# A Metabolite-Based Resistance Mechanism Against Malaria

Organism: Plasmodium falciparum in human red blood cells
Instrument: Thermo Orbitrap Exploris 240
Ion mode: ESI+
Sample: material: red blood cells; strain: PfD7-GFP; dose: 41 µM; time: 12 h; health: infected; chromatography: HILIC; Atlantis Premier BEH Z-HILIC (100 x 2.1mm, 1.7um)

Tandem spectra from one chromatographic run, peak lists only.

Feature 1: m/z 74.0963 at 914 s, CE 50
Ion m/z|intensity
46.0651|104
74.0964|999

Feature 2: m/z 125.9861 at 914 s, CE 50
Ion m/z|intensity
66.8882|515
84.9602|999
108.0450|796

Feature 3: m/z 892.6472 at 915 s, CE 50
Ion m/z|intensity
523.5805|626
654.3622|999
853.9280|661

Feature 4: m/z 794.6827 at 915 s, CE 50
Ion m/z|intensity
102.0265|791
110.0718|999
584.1291|774
723.4048|867

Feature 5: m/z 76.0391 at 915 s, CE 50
Ion m/z|intensity
45.5240|426
53.0423|462
56.7002|432
63.3611|451
71.9673|459
76.0394|999

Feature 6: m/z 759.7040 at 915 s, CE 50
Ion m/z|intensity
511.8059|901
519.1653|999

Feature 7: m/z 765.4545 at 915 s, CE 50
Ion m/z|intensity
84.0808|711
86.0964|423
110.0716|999
120.0810|270
121.1446|270
129.1025|377

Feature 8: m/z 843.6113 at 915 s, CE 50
Ion m/z|intensity
415.8985|591
654.3615|999
753.5452|701

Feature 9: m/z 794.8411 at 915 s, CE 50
Ion m/z|intensity
92.0156|918
101.8830|928
228.4292|980
284.0413|999

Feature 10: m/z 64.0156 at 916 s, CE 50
Ion m/z|intensity
42.2677|999
48.9579|879

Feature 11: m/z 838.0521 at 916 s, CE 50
Ion m/z|intensity
120.0808|819
135.8367|620
228.4316|999
794.4915|776

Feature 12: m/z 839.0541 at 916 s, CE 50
Ion m/z|intensity
110.0714|999
120.0814|447
129.1009|254
269.9805|256
404.2867|212
538.8491|234
697.2104|250
790.8542|257

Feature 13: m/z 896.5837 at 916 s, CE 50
Ion m/z|intensity
632.1075|999

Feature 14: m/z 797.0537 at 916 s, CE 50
Ion m/z|intensity
441.1966|178
467.1883|401
524.2430|198
538.2278|295
553.3099|536
654.3505|957
655.3608|304
657.3672|206
694.3871|220
749.4474|227
767.4464|999
768.4417|291

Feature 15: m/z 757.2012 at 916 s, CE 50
Ion m/z|intensity
429.1802|780
654.3630|999

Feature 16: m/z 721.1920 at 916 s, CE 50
Ion m/z|intensity
614.9689|826
629.2713|915
654.3669|999

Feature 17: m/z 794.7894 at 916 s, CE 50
Ion m/z|intensity
118.9608|999
180.1283|945
416.6104|880

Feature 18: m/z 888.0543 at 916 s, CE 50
Ion m/z|intensity
924.1140|955
5276.2720|999

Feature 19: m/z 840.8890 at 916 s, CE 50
Ion m/z|intensity
466.2798|250
467.1836|195
484.2857|217
524.2437|191
538.2225|380
546.2629|260
553.3135|277
636.8484|271
637.3351|343
654.3597|759
655.3579|456
656.3740|191
693.3907|232
720.6238|186
749.4459|380
750.4292|233
767.4439|999
772.4283|258
772.9255|320
814.4125|294
820.4869|467
821.4864|239

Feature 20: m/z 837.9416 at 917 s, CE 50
Ion m/z|intensity
110.0715|999
222.1639|483
375.4322|475
388.3925|393
407.7153|360

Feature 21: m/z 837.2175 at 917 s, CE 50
Ion m/z|intensity
110.0714|999
121.9760|255
129.1026|264
307.2362|263
583.1407|295

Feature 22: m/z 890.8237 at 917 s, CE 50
Ion m/z|intensity
441.1917|220
467.1925|390
524.2481|339
553.3095|424
593.3286|202
637.3286|213
654.3582|999
655.3641|232
656.3676|305
693.3804|257
747.3886|214
767.4399|956
768.4452|446
772.4260|422
772.9260|257
791.4174|230
806.4433|334
807.4268|291
813.4124|313
820.4807|373
866.5075|492
867.4951|211

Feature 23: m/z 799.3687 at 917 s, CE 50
Ion m/z|intensity
491.7755|850
640.8327|999
767.4421|965

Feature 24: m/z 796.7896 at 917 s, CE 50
Ion m/z|intensity
412.2164|220
467.1920|459
506.3113|284
538.2212|340
553.3121|603
653.3665|386
654.3607|870
655.3607|351
656.8580|270
693.3904|436
726.4127|333
767.4487|999
772.9343|497
781.4181|319
792.4060|321

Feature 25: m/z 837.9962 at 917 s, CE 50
Ion m/z|intensity
110.0714|999
121.8064|611
142.2726|531
228.4405|606

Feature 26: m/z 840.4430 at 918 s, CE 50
Ion m/z|intensity
654.3550|999

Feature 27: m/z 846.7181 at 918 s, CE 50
Ion m/z|intensity
553.3091|999
663.7413|637
767.4474|799

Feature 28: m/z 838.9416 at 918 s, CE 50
Ion m/z|intensity
110.0712|999
120.0806|329
378.3371|259
708.1139|255
816.6440|250

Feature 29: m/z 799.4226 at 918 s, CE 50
Ion m/z|intensity
426.3100|999

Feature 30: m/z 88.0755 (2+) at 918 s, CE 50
Ion m/z|intensity
42.3958|102
43.0178|260
45.5469|118
46.3803|170
53.4629|108
59.4834|104
68.0783|107
70.0652|535
88.0758|999
142.6987|125

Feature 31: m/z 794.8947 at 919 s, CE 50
Ion m/z|intensity
173.4303|999
196.0534|950
230.8671|904

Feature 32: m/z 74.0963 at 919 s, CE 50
Ion m/z|intensity
46.0651|121
74.0964|999

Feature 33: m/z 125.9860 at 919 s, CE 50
Ion m/z|intensity
55.1415|621
84.9597|942
108.0448|999
116.9259|522

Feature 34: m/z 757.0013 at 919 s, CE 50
Ion m/z|intensity
406.1990|490
486.2726|441
524.2484|522
528.2406|554
553.3061|482
567.2853|451
592.3124|459
637.3268|475
654.3549|999
730.8965|542

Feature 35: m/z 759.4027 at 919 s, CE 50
Ion m/z|intensity
767.4669|951
841.1702|999
1201.3494|935

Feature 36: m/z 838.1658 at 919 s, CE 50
Ion m/z|intensity
110.0711|999
190.8483|674
228.4332|983
338.0097|867

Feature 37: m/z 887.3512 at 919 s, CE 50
Ion m/z|intensity
110.0713|999
347.7352|269
394.3546|391
621.9502|371
702.6962|310

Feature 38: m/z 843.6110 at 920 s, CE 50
Ion m/z|intensity
540.2213|741
654.3607|932
728.4077|894
749.4443|844
767.4469|942
840.3328|999

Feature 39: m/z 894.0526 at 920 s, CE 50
Ion m/z|intensity
519.9315|741
577.8008|741
601.2688|724
654.3617|999
768.4366|759
888.6439|759

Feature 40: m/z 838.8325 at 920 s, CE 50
Ion m/z|intensity
110.0714|999
114.0724|351
120.0809|566
129.1021|377
189.1007|312
205.0926|321

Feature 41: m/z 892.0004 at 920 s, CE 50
Ion m/z|intensity
421.3232|647
767.4468|999

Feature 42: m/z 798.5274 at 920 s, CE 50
Ion m/z|intensity
1009.7631|899
1968.6597|999

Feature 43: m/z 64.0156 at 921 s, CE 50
Ion m/z|intensity
41.3709|850
42.1024|826
42.6965|815
43.8435|979
46.1939|786
48.1621|818
48.6436|808
48.7295|886
51.1710|805
51.6059|896
54.0788|808
54.7608|910
55.4154|926
55.5176|801
55.9132|819
56.1447|779
57.3460|999
59.4297|938
60.9815|704
61.0173|896

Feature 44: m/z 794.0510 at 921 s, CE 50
Ion m/z|intensity
130.8549|899
217.2423|791
327.1721|982
346.1302|999

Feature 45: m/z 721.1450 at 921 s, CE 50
Ion m/z|intensity
411.6754|830
712.3785|999

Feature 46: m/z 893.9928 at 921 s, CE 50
Ion m/z|intensity
733.2173|638
767.4478|999
866.4985|678

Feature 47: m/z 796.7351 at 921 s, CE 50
Ion m/z|intensity
400.1638|308
430.2487|297
467.1885|420
524.2468|312
553.3104|628
601.9987|286
654.3589|999
655.3588|475
749.4488|473
751.4092|545
767.4426|844
768.4453|391

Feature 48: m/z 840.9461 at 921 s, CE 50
Ion m/z|intensity
400.1613|312
405.2322|261
466.2785|283
467.1904|390
497.2171|323
524.2484|376
538.2292|367
553.3146|610
607.3538|258
621.3502|270
637.3361|297
654.3555|999
655.3580|252
726.3830|291
742.4136|268
749.4431|332
750.4290|272
767.4481|677
768.4522|305
775.4128|381
813.4285|355
820.4794|311

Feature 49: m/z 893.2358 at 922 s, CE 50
Ion m/z|intensity
407.2000|501
654.3513|999
767.4548|847
772.4343|728
866.4936|614

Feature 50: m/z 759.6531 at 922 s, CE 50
Ion m/z|intensity
605.6478|999

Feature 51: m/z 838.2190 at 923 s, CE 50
Ion m/z|intensity
110.0715|999
274.1863|739
326.8520|612
355.3113|804

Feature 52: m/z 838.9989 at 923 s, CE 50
Ion m/z|intensity
110.0716|999
120.0807|397
129.1027|400
157.1406|255
176.0921|286
180.9698|254
241.0181|282
316.9828|264
383.3933|275
445.2429|273

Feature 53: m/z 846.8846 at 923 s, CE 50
Ion m/z|intensity
767.4417|609
842.9578|999

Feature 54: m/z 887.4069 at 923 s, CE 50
Ion m/z|intensity
110.0717|999
129.1021|571
154.9339|368
183.9582|348
217.1271|408
281.9947|357
283.1756|365
553.9506|338
658.2017|382
691.1652|372

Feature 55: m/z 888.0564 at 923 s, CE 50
Ion m/z|intensity
110.0712|999
111.1003|340
274.0674|306
335.1845|331
516.0330|383

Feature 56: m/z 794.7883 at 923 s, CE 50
Ion m/z|intensity
86.6862|781
110.0710|999
228.4204|916
240.3987|765

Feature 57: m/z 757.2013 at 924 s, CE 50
Ion m/z|intensity
476.2483|707
523.6371|758
553.3151|880
654.3553|999

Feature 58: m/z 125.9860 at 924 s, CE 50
Ion m/z|intensity
46.2321|382
53.1467|308
69.6985|419
84.9601|999
100.2827|372
108.0445|854

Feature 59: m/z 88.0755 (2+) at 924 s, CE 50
Ion m/z|intensity
43.0178|207
70.0651|448
88.0756|999
98.0263|103
150.6543|86
174.4535|79

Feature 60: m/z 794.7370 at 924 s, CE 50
Ion m/z|intensity
94.9099|806
183.3609|738
196.6809|754
228.4219|999
580.6005|949
